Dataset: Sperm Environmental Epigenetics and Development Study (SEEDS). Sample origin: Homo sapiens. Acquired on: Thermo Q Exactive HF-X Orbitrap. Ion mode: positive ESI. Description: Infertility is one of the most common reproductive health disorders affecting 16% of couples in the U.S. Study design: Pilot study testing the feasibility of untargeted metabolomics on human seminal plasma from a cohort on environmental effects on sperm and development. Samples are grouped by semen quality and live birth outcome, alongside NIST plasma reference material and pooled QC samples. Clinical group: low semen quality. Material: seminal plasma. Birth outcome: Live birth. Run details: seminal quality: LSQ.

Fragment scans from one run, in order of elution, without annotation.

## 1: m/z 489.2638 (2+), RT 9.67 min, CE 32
Tall [above 50% of base peak]: 72.0811; 84.0809; 445.3144; 471.2812; 479.7927; 480.2888
Medium [10-50%]: 110.0717; 123.0448; 480.7976; 706.4122

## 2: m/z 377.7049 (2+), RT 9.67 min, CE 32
Tall [above 50% of base peak]: 138.0916; 152.1072; 278.1761
Medium [10-50%]: 151.0992; 360.2554
Short [below 10%]: 94.5585; 94.5714; 107.0729; 251.1903; 264.1558

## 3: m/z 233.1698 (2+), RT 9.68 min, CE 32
Tall [above 50% of base peak]: 173.0488; 201.0454
Medium [10-50%]: 84.9603; 99.0808; 155.0383; 189.0159; 191.0585; 205.0119; 219.0222
Short [below 10%]: 187.0029

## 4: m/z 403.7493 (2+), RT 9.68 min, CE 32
Tall [above 50% of base peak]: 367.1907; 385.2012
Medium [10-50%]: 279.1769; 297.1854; 315.1953; 321.1847; 339.1963; 349.1803; 357.2070; 371.1555

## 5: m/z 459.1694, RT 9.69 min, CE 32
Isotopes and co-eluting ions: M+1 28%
Tall [above 50% of base peak]: 371.1530; 415.1798
Medium [10-50%]: 152.0570; 153.0602; 389.1638; 433.1911
Short [below 10%]: 353.1415; 397.1687; 441.2538; 459.1633

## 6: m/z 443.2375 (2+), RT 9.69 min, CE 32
Tall [above 50% of base peak]: 137.0459; 355.1868; 425.1932
Medium [10-50%]: 72.0811; 86.0965; 185.0578; 271.1729; 289.1773; 337.1768; 399.2133

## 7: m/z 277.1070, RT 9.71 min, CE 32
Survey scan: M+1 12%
Tall [above 50% of base peak]: 189.0912; 277.1043
Medium [10-50%]: 143.0860; 167.0856; 171.0806; 185.0961; 195.0809; 213.0913; 231.1015; 259.0951

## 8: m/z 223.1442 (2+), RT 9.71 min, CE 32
Tall [above 50% of base peak]: 225.0432
Medium [10-50%]: 227.0222
Short [below 10%]: 81.0338; 138.5828; 145.0863; 145.5903; 188.1048; 207.0326; 209.0125; 226.0437

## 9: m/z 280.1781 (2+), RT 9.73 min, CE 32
Tall [above 50% of base peak]: 280.1800
Medium [10-50%]: 262.1684
Short [below 10%]: 84.0810; 143.8832; 191.1084; 196.1225; 235.8937; 265.9414; 299.0627; 431.2567

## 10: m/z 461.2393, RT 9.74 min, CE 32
Tall [above 50% of base peak]: 443.2045
Medium [10-50%]: 355.1880
Short [below 10%]: 185.0578; 399.2141; 415.2051; 425.1903

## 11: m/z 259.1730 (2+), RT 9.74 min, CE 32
Tall [above 50% of base peak]: 259.1721
Medium [10-50%]: 131.0855; 145.1023; 157.1033; 212.9466; 213.0907; 223.1502; 241.1645; 245.0461; 250.1685

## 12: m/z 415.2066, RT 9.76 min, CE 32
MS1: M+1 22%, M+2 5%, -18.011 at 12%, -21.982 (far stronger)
Tall [above 50% of base peak]: 415.2068
Short [below 10%]: 81.0700; 353.1712; 397.1973

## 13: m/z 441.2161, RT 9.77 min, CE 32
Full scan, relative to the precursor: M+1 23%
Tall [above 50% of base peak]: 391.1791; 409.1898
Medium [10-50%]: 329.1418; 347.1529; 373.1690; 427.1992
Short [below 10%]: 311.1323; 337.1473; 355.1581; 441.2162

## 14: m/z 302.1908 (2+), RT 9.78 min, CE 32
Tall [above 50% of base peak]: 279.1886; 302.1923
Medium [10-50%]: 110.0716; 256.1862; 256.6871; 270.1833; 279.6901
Short [below 10%]: 109.0638; 228.1548; 247.1804

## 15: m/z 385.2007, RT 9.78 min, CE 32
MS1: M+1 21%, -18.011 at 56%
Tall [above 50% of base peak]: 321.1864; 349.1799; 367.1902
Medium [10-50%]: 81.0701; 95.0858; 279.1795; 301.1447; 303.1773; 331.1694; 339.1944

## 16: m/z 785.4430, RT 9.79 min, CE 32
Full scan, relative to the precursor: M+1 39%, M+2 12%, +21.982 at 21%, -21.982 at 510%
Tall [above 50% of base peak]: 415.2070
Short [below 10%]: 110.0716

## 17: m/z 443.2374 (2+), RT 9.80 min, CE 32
Tall [above 50% of base peak]: 86.0966
Medium [10-50%]: 84.0447; 84.0809; 101.0711; 132.1026; 197.1296; 298.1386; 399.2069; 425.1771; 597.2909

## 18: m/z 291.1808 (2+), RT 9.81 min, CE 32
Tall [above 50% of base peak]: 259.1725; 273.1741; 282.1758
Medium [10-50%]: 70.0651; 114.1026; 218.8673; 240.1304; 259.6742; 273.6735; 282.6782

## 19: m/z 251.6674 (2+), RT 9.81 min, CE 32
Tall [above 50% of base peak]: 251.6672
Medium [10-50%]: 81.0701; 84.0809; 188.9703; 206.9809; 219.6602; 236.9909; 242.6625; 248.1653; 376.2608

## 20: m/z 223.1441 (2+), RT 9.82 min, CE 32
Tall [above 50% of base peak]: 225.0431
Medium [10-50%]: 227.0217
Short [below 10%]: 207.0326; 209.0128; 226.0436

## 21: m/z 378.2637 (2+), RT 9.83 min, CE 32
Tall [above 50% of base peak]: 378.2648
Medium [10-50%]: 151.0993; 278.1765
Short [below 10%]: 81.0701; 99.0802; 107.0731; 138.0917; 150.0909; 152.1072; 360.2522

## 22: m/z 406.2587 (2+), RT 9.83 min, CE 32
Tall [above 50% of base peak]: 406.2574
Medium [10-50%]: 81.0703; 84.0813; 360.2530
Short [below 10%]: 72.0807; 268.0403; 342.2149; 379.2479; 388.1318; 397.7853

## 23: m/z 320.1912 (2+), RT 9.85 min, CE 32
Tall [above 50% of base peak]: 274.1859; 297.1886; 320.1924
Medium [10-50%]: 110.0714; 265.1801; 274.6872; 297.6899
Short [below 10%]: 251.1839; 256.1759; 265.6802

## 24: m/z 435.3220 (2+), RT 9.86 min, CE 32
Tall [above 50% of base peak]: 112.1126; 426.3167; 426.8177
Medium [10-50%]: 72.0811; 81.0702; 84.0808; 99.0806; 129.1389; 417.3199; 417.8072

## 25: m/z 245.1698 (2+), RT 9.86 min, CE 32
Tall [above 50% of base peak]: 133.0652; 147.0798; 217.1591
Medium [10-50%]: 105.0702; 119.0860; 133.1002; 175.0768; 185.1318; 201.1279; 203.1433

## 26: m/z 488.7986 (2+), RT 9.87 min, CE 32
Tall [above 50% of base peak]: 444.3080
Medium [10-50%]: 84.0809; 156.0772; 248.1641; 294.1705; 359.2160; 426.2957; 470.2693; 479.7914; 488.8001

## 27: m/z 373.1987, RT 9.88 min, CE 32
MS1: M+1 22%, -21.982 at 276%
Tall [above 50% of base peak]: 373.1986
Short [below 10%]: 355.1882

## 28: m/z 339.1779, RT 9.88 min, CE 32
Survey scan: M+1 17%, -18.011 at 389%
Tall [above 50% of base peak]: 339.1786
Short [below 10%]: 81.0701; 84.0807; 202.8752; 218.8706; 220.8853; 304.9399; 310.9319; 321.1784; 322.9537

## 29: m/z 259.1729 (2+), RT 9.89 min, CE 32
Tall [above 50% of base peak]: 250.1679; 259.1768
Medium [10-50%]: 114.1026; 185.9284; 212.9453; 213.9595; 218.8693; 231.9690; 245.0466; 250.6687

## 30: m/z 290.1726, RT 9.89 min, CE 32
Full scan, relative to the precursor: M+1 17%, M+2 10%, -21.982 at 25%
Tall [above 50% of base peak]: 290.1716
Short [below 10%]: 55.9346; 84.9597; 192.0978; 201.0565; 203.8833; 208.8814; 218.8680; 258.0540; 272.1681

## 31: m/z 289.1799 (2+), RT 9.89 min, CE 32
Tall [above 50% of base peak]: 271.1662
Medium [10-50%]: 93.0703; 119.0859; 131.0854; 133.1021; 145.1013; 147.1166; 159.1173; 173.0973; 243.1755

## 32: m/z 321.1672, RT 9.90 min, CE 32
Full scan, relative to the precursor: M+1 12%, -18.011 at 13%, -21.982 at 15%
Tall [above 50% of base peak]: 321.1703
Short [below 10%]: 84.9598; 107.0500; 110.0720; 205.0604; 297.6929; 298.2103; 303.1599; 306.8991

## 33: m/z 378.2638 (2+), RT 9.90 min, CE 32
Tall [above 50% of base peak]: 378.2643
Medium [10-50%]: 278.1766
Short [below 10%]: 138.0919; 150.0911; 151.0992; 152.1070; 264.1596; 342.2397; 351.2476; 360.2541

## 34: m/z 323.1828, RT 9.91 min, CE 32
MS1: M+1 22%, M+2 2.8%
Tall [above 50% of base peak]: 323.1842
Short [below 10%]: 72.9375; 84.9373; 190.8735; 206.8699; 208.8823; 218.8682; 220.8850; 276.8714; 308.9344

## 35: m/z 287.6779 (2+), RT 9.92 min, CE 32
Tall [above 50% of base peak]: 287.6776
Medium [10-50%]: 81.0696; 93.0697; 131.0859; 146.0961; 159.1170; 171.1165; 232.6674; 246.6638; 264.6738

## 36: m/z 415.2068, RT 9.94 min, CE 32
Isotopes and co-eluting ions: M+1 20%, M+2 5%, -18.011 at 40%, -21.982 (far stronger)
Tall [above 50% of base peak]: 397.1970; 415.2080
Medium [10-50%]: 379.1879
Short [below 10%]: 299.1241; 357.2044; 375.2145

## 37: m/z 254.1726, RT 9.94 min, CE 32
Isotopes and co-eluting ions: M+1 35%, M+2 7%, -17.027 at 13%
Tall [above 50% of base peak]: 222.1469
Medium [10-50%]: 198.1363
Short [below 10%]: 158.1058; 170.1057; 171.1179; 172.1202; 184.1208; 186.1360; 197.1324; 212.1515

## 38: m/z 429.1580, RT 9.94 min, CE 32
Tall [above 50% of base peak]: 397.1489; 411.1495
Medium [10-50%]: 191.0010; 353.1241; 361.1277; 379.1342; 393.1403; 409.1328; 415.1594; 429.1531

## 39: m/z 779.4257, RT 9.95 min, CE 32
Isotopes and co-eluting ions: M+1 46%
Tall [above 50% of base peak]: 409.1899
Medium [10-50%]: 391.1794
Short [below 10%]: 267.0903; 347.1515; 355.1581; 373.1688

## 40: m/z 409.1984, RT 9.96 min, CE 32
Tall [above 50% of base peak]: 391.1793
Medium [10-50%]: 223.0643; 249.0813; 267.0907; 347.1518; 355.1581; 373.1694
Short [below 10%]: 225.0807; 303.1602; 329.1405

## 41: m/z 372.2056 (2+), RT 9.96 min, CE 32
Tall [above 50% of base peak]: 391.1790
Medium [10-50%]: 299.2001; 317.2118; 392.1836; 409.1901
Short [below 10%]: 81.0703; 93.0707; 95.0861; 121.1016; 263.1999

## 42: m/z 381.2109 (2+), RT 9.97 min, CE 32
Tall [above 50% of base peak]: 391.1795
Medium [10-50%]: 95.0857; 121.1017; 281.1943; 299.2009; 317.2140; 373.1697; 379.1885; 392.1821; 409.1920

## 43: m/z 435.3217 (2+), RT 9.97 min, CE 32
Tall [above 50% of base peak]: 112.1122; 426.3165
Medium [10-50%]: 84.0808; 129.1388; 399.7963; 408.3052; 408.8004; 417.3160; 417.8069; 426.8183

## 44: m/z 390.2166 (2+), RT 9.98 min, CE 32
Tall [above 50% of base peak]: 166.0859; 373.1700; 409.1872
Medium [10-50%]: 152.0707; 292.1537; 299.2007; 317.2125; 372.1355; 377.1861; 392.1811

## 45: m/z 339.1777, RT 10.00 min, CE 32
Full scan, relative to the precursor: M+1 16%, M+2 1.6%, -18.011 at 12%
Tall [above 50% of base peak]: 339.1780
Short [below 10%]: 303.2221

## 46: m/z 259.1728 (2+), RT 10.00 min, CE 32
Tall [above 50% of base peak]: 131.0859; 145.1016; 200.1231; 209.1285
Medium [10-50%]: 83.0857; 117.0706; 143.0857; 157.1015; 223.1475; 245.0474

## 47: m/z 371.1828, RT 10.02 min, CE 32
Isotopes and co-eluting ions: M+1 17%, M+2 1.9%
Tall [above 50% of base peak]: 371.1830
Short [below 10%]: 353.1733

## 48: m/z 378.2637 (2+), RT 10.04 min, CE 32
Tall [above 50% of base peak]: 378.2641
Medium [10-50%]: 151.0994; 278.1751
Short [below 10%]: 107.0731; 138.0916; 150.0911; 152.1068; 251.1866; 252.1985; 360.2532

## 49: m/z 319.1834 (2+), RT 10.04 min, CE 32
Tall [above 50% of base peak]: 296.1808; 301.2162
Medium [10-50%]: 110.0715; 131.0856; 145.1009; 261.1850; 273.1773; 273.6786; 283.2063; 296.6829

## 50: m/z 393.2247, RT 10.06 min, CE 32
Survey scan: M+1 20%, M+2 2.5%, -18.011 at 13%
Tall [above 50% of base peak]: 393.2262
Short [below 10%]: 375.2167

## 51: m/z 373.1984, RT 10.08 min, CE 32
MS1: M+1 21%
Tall [above 50% of base peak]: 373.1985
Short [below 10%]: 355.1848

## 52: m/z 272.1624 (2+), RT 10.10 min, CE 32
Tall [above 50% of base peak]: 263.1580; 272.1619
Medium [10-50%]: 70.0653; 202.9121; 218.8704; 220.8835; 241.1631; 257.9030; 258.9012; 263.6581

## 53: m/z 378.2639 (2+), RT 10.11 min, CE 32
Tall [above 50% of base peak]: 378.2641
Medium [10-50%]: 151.0994; 278.1751
Short [below 10%]: 107.0727; 138.0916; 150.0910; 152.1068; 342.2391; 351.2487; 360.2505

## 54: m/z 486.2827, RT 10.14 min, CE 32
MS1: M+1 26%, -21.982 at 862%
Tall [above 50% of base peak]: 442.2884; 486.2865
Medium [10-50%]: 139.0731; 326.2090; 357.2035; 370.1970; 424.2808
Short [below 10%]: 110.0714; 241.1199; 339.1925

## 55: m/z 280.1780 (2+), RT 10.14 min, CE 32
Tall [above 50% of base peak]: 227.6560
Medium [10-50%]: 84.9598; 87.0553; 150.0280; 210.1382; 218.6524; 228.1609; 250.6634; 265.9391; 299.0611

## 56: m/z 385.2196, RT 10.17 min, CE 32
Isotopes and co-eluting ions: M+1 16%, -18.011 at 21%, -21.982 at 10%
Tall [above 50% of base peak]: 385.2193
Short [below 10%]: 81.0694; 84.0810; 123.0432; 169.0991; 283.1313; 339.1982; 358.2430; 367.1985; 376.2563

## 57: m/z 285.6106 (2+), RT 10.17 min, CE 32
Tall [above 50% of base peak]: 248.5925; 285.6128
Medium [10-50%]: 84.9594; 136.9318; 154.9415; 172.9536; 239.5861; 249.0968; 253.1403; 378.2624

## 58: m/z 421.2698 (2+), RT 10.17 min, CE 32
Tall [above 50% of base peak]: 81.0700; 84.0809; 196.0974; 322.1606; 376.2475; 385.2007; 389.1608; 403.2187; 404.2440; 412.2780

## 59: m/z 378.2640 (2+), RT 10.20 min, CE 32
Tall [above 50% of base peak]: 351.2487; 360.2510; 378.2689
Medium [10-50%]: 72.0806; 95.0854; 333.2375; 342.2419; 342.7449; 351.7498; 369.2609

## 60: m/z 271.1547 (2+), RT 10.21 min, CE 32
Tall [above 50% of base peak]: 60.0447; 262.1493; 271.1580
Medium [10-50%]: 81.0699; 106.0500; 110.0716; 159.1176; 262.6495; 408.2659; 415.2296

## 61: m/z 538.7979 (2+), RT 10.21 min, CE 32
Tall [above 50% of base peak]: 538.7981; 677.4152; 805.4717
Medium [10-50%]: 129.1026; 173.0556; 226.1189; 244.1289; 272.1234; 788.4487; 806.4707

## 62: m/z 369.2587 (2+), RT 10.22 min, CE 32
Tall [above 50% of base peak]: 72.0808; 81.0701; 333.2378; 342.2410; 351.2584; 360.2520
Medium [10-50%]: 95.0846; 99.0811; 351.7498; 355.1436

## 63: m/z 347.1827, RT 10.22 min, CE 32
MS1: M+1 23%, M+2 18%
Tall [above 50% of base peak]: 347.1826
Short [below 10%]: 81.0695; 162.0136; 206.9297; 329.1759

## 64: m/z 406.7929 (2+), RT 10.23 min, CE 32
Tall [above 50% of base peak]: 81.0702; 306.1692; 388.1338; 389.1446
Medium [10-50%]: 84.0808; 99.0808; 207.1259; 208.1320; 260.1648; 371.2532

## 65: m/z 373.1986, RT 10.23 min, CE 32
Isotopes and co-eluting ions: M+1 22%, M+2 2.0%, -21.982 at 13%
Tall [above 50% of base peak]: 373.1985
Short [below 10%]: 355.1839

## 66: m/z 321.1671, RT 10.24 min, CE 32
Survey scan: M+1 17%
Tall [above 50% of base peak]: 321.1674
Short [below 10%]: 303.1595

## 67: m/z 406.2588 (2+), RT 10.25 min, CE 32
Tall [above 50% of base peak]: 306.1700; 388.1337
Medium [10-50%]: 81.0698; 84.0809; 207.1251; 260.1654; 277.0524; 318.1262; 360.2550; 388.2411

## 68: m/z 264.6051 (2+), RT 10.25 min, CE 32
Tall [above 50% of base peak]: 248.5923
Medium [10-50%]: 95.0855; 109.1009; 136.9311; 154.9418; 246.1541; 249.0929
Short [below 10%]: 81.0699; 236.1736; 239.5861

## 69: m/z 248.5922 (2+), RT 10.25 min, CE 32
Tall [above 50% of base peak]: 248.5922
Medium [10-50%]: 136.9323; 154.9424; 185.9992; 188.1543; 188.9695; 202.8964; 202.9849; 216.0103; 220.9078

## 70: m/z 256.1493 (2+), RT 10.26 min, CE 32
Tall [above 50% of base peak]: 247.1442; 256.1490
Medium [10-50%]: 81.0700; 110.0715; 156.0769; 157.5730; 164.5800; 224.1413; 230.1539; 233.1466

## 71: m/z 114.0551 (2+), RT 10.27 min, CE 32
Tall [above 50% of base peak]: 68.0498; 82.0291; 114.0528
Medium [10-50%]: 69.0701; 72.0442; 79.0544; 86.0602; 86.0716; 96.0814; 97.0648

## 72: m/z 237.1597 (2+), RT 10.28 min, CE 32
Tall [above 50% of base peak]: 223.0639
Medium [10-50%]: 73.0468; 195.1155; 207.0708
Short [below 10%]: 107.0519; 207.0325; 222.9745; 225.0782; 228.1538; 255.0888

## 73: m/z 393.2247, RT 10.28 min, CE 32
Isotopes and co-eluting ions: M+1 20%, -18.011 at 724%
Tall [above 50% of base peak]: 393.2276
Short [below 10%]: 81.0706; 84.0815; 189.1276; 347.1784; 375.2185

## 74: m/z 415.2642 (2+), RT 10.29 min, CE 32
Tall [above 50% of base peak]: 81.0700; 99.0805
Medium [10-50%]: 84.0808; 347.2377; 356.2415; 370.2372; 379.2447; 379.7401; 388.2475; 659.3976

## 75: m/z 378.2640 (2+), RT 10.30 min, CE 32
Tall [above 50% of base peak]: 378.2678
Medium [10-50%]: 72.0807; 342.2433; 342.7487; 351.2486; 360.2436; 387.3016
Short [below 10%]: 81.0703; 316.2295; 351.7559

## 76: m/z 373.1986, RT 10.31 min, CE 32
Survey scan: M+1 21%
Tall [above 50% of base peak]: 373.1986
Short [below 10%]: 355.1859

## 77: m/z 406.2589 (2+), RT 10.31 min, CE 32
Tall [above 50% of base peak]: 406.2574
Medium [10-50%]: 260.1649; 306.1702
Short [below 10%]: 81.0700; 99.0806; 162.1278; 207.1253; 379.2439; 388.1305; 388.2463

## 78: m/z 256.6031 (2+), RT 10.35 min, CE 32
Tall [above 50% of base peak]: 240.5899; 249.5956
Medium [10-50%]: 196.9195; 224.9207; 227.6009; 231.5850; 241.0912; 242.9294; 256.6041
Short [below 10%]: 214.9323

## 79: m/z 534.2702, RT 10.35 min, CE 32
Tall [above 50% of base peak]: 380.2798
Medium [10-50%]: 362.2684; 418.2188; 434.1721; 442.2361; 516.2745
Short [below 10%]: 460.2479; 470.2755; 488.2831; 498.2712

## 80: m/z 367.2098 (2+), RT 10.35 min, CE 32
Tall [above 50% of base peak]: 321.1849; 349.1812
Medium [10-50%]: 81.0699; 211.1136; 223.1093; 265.1222; 283.1324; 303.1761; 307.1683; 331.1710

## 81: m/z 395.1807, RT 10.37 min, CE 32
Tall [above 50% of base peak]: 395.1769
Medium [10-50%]: 377.1677
Short [below 10%]: 77.9691; 116.9923; 172.0479; 279.0964; 355.1889; 359.1539

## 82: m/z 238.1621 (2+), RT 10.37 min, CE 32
Tall [above 50% of base peak]: 196.1202; 224.0651; 229.1594
Medium [10-50%]: 182.1053; 195.1162; 208.0703; 210.0973; 210.1364; 220.1196; 229.6608

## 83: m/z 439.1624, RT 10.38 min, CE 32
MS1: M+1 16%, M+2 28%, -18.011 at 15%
Tall [above 50% of base peak]: 389.1255; 407.1383
Medium [10-50%]: 185.0098; 293.0677; 303.0895; 321.1016; 335.1160; 385.1247; 421.1473; 430.2779

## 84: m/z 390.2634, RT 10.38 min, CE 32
Tall [above 50% of base peak]: 372.1567
Medium [10-50%]: 299.2007; 354.1453
Short [below 10%]: 56.9651; 215.1436; 247.0634; 248.0678; 265.0743; 266.0783; 330.1081

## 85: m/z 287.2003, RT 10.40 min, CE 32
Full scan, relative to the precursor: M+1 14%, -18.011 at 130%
Tall [above 50% of base peak]: 287.2034
Medium [10-50%]: 145.1013; 159.1181
Short [below 10%]: 81.0699; 131.0859; 143.0854; 157.1014; 171.1181; 175.1119; 269.2043

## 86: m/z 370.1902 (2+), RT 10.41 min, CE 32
Tall [above 50% of base peak]: 389.1638
Medium [10-50%]: 81.0701; 213.1286; 297.1834; 315.1957; 333.2048; 353.1417; 372.1571; 390.1647
Short [below 10%]: 334.1712

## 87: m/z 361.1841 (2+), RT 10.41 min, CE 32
Tall [above 50% of base peak]: 371.1533; 389.1623
Medium [10-50%]: 81.0698; 99.0806; 163.1121; 297.1851; 315.1962; 329.1007; 353.1376; 372.1563

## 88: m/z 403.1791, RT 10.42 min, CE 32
Tall [above 50% of base peak]: 371.1534; 389.1636
Short [below 10%]: 239.0972; 321.1845; 329.1048; 349.1811; 353.1414; 367.1985; 385.1277; 385.2088

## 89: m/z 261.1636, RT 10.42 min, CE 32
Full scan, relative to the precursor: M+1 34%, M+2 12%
Tall [above 50% of base peak]: 205.1015; 219.1171
Medium [10-50%]: 191.0851; 193.1000; 206.1091; 218.1077; 220.1248; 232.1246; 233.1327; 246.1407

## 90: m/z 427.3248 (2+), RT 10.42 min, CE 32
Tall [above 50% of base peak]: 395.1279
Medium [10-50%]: 84.0810; 112.1122; 299.2012; 377.1644; 409.1467; 413.1416; 418.3202; 418.8157; 519.4305

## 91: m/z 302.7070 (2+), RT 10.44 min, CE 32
Tall [above 50% of base peak]: 302.7077
Medium [10-50%]: 293.7020; 294.2035
Short [below 10%]: 70.0657; 85.0287; 86.0961; 157.1053; 236.6483; 270.6967; 279.7010

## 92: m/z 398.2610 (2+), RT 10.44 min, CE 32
Tall [above 50% of base peak]: 81.0701; 363.2285; 461.3007; 463.3175
Medium [10-50%]: 84.0810; 99.0805; 297.1859; 299.2012; 318.2056; 380.2559

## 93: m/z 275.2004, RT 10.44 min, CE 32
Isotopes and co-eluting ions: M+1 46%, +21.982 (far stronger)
Tall [above 50% of base peak]: 275.2037
Short [below 10%]: 91.0542; 119.0863; 131.0864; 145.1026; 159.1185; 173.1344; 201.1303; 257.1941; 260.9044

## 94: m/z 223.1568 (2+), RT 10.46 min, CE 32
Tall [above 50% of base peak]: 225.0432
Medium [10-50%]: 214.1522; 227.0224
Short [below 10%]: 84.0809; 207.0326; 209.0120; 214.6545; 226.0434

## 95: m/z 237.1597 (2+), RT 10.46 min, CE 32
Tall [above 50% of base peak]: 223.0638; 228.1545
Medium [10-50%]: 81.0699; 114.1027; 145.0863; 145.5905; 186.1266; 207.0680; 228.6559; 244.2068

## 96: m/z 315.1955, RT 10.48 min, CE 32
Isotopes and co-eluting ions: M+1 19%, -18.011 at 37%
Tall [above 50% of base peak]: 315.1916
Medium [10-50%]: 81.0700; 99.0806; 213.1284; 279.1750; 297.1850
Short [below 10%]: 185.0969; 199.1110; 201.1286; 231.1394

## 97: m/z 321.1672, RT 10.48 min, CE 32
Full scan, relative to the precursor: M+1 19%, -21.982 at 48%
Tall [above 50% of base peak]: 321.1676
Short [below 10%]: 289.0531; 306.9374; 307.0622

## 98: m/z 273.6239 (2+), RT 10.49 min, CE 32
Tall [above 50% of base peak]: 241.5982; 259.0641
Medium [10-50%]: 218.8693; 220.8830; 227.6010; 232.5921; 241.0511; 242.1015; 250.6033; 258.9004

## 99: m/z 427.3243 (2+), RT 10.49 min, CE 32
Tall [above 50% of base peak]: 112.1123; 427.3258
Medium [10-50%]: 84.0810; 98.0967; 299.1991; 395.1856; 399.2436; 418.3179; 418.8192; 519.4319

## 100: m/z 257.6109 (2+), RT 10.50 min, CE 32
Tall [above 50% of base peak]: 243.0913
Medium [10-50%]: 84.9597; 225.0812; 232.5924; 241.5984; 242.9305; 250.6028; 261.1020
Short [below 10%]: 227.4517; 227.6001
